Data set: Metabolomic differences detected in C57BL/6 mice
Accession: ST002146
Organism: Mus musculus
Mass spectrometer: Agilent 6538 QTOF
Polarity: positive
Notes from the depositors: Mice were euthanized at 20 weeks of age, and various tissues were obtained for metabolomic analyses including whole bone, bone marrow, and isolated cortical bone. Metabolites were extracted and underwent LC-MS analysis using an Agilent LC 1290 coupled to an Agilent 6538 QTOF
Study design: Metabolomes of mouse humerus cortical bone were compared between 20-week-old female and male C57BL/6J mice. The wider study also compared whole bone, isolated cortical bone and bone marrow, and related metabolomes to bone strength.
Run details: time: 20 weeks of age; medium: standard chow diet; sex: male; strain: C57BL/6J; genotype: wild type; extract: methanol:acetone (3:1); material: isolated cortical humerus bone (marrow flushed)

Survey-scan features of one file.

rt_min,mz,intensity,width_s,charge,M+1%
4.93,100.109,1.0e5,29,1,8
4.93,169.983,3.1e4,19,-,-
4.93,398.270,1.6e4,16,1,22
4.93,716.515,1.1e4,8,1,46
4.93,310.052,9.6e3,35,-,-
4.95,174.143,1.3e4,18,-,-
4.95,376.970,1.1e4,18,-,-
4.97,137.106,1.1e4,112,-,-
4.97,317.153,9.3e3,16,-,-
5.00,365.293,4.6e4,8,1,21
5.00,148.059,3.0e4,10,-,-
5.00,405.017,1.3e4,12,-,-
5.00,192.155,1.2e4,29,1,15
5.00,485.351,1.2e4,14,-,-
5.00,230.155,9.6e3,30,-,-
5.00,399.006,9.6e3,15,-,-
5.00,442.295,9.4e3,14,1,24
5.00,596.036,9.4e3,15,-,-
5.02,102.053,8.1e4,12,-,-
5.02,130.048,4.7e4,14,-,-
5.02,192.020,4.6e4,14,1,7
5.02,214.003,4.4e4,18,1,7
5.02,229.976,1.9e4,18,1,9
5.02,360.998,1.6e4,18,-,-
5.02,383.038,1.5e4,14,1,15
5.02,420.989,1.1e4,12,-,-
5.04,150.123,9.3e3,74,-,-
5.11,428.227,4.4e4,7,2,42
5.11,833.464,1.7e4,8,-,-
5.11,436.209,1.4e4,10,2,35
5.11,179.997,1.2e4,11,-,-
5.13,357.209,4.8e4,14,1,19
5.13,164.024,2.5e4,11,-,-
5.13,144.045,1.5e4,11,1,9
5.13,348.007,9.4e3,31,1,20
5.20,125.087,1.1e5,76,-,-
5.20,138.101,9.6e4,29,1,11
5.22,150.012,1.4e4,14,-,-
5.22,152.115,1.3e4,69,-,-
5.22,332.034,9.9e3,34,1,14
5.25,836.529,3.3e4,18,1,53
5.25,858.516,1.1e4,18,1,55
5.27,812.533,1.8e4,20,1,48
5.31,199.985,1.1e4,26,-,-
5.34,116.069,1.8e5,14,1,7
5.34,160.031,3.6e4,11,-,-
5.36,450.237,3.8e4,8,2,53
5.36,877.486,1.3e4,8,1,50
5.40,788.534,1.2e4,20,1,51
5.45,138.097,8.8e4,33,-,-
5.45,296.044,1.1e4,16,-,-
5.52,207.010,1.3e4,22,-,-
5.54,191.038,5.7e4,20,1,9
5.56,158.114,1.4e5,12,1,10
5.56,297.176,1.8e4,10,1,21
5.56,464.308,1.5e4,12,1,43
5.56,466.326,1.3e4,11,1,33
5.59,130.048,8.4e4,19,1,9
5.59,460.270,1.1e4,10,1,36
5.59,921.510,1.0e4,7,1,42
5.61,438.289,4.7e4,10,1,27
5.61,472.247,3.5e4,10,2,39
5.61,166.079,2.2e4,12,-,-
5.61,385.267,1.0e4,12,1,30
5.63,144.099,2.6e5,11,1,8
5.63,526.282,1.6e5,10,1,32
5.63,283.160,4.1e4,11,1,16
5.63,548.264,3.9e4,11,-,-
5.63,524.265,1.4e4,12,1,35
5.63,549.274,1.2e4,14,1,51
5.63,570.247,9.7e3,11,1,29
5.65,502.284,5.3e4,12,1,28
5.70,504.297,1.9e4,11,1,24
5.72,118.082,2.9e6,12,1,5
5.72,140.066,3.0e5,15,1,7
5.72,257.141,2.9e5,12,1,11
5.72,482.314,5.7e4,11,1,24
5.72,156.039,5.2e4,20,1,6
5.72,480.300,3.1e4,11,1,26
5.72,478.282,2.4e4,12,1,31
5.75,454.283,3.8e4,7,1,26
5.75,235.163,1.9e4,11,-,-
5.75,627.526,1.4e4,19,1,38
5.75,476.269,1.1e4,10,1,25
5.77,909.534,1.5e4,18,1,57
5.84,494.264,3.9e4,8,2,44
5.88,878.557,6.9e4,8,1,57
5.88,900.536,1.6e4,8,1,58
5.90,473.140,3.5e4,18,1,20
5.90,451.160,3.4e4,19,-,-
5.93,854.560,3.8e4,11,1,52
5.95,790.566,2.0e4,5,1,50
5.97,834.589,1.7e5,7,1,51
5.97,856.573,3.9e4,8,1,51
5.97,852.539,3.2e4,8,1,55
5.99,830.555,1.9e5,8,1,50
5.99,832.571,1.2e5,8,1,47
5.99,818.591,1.5e4,8,1,50
5.99,506.353,1.3e4,12,1,28
5.99,385.158,1.2e4,11,1,33
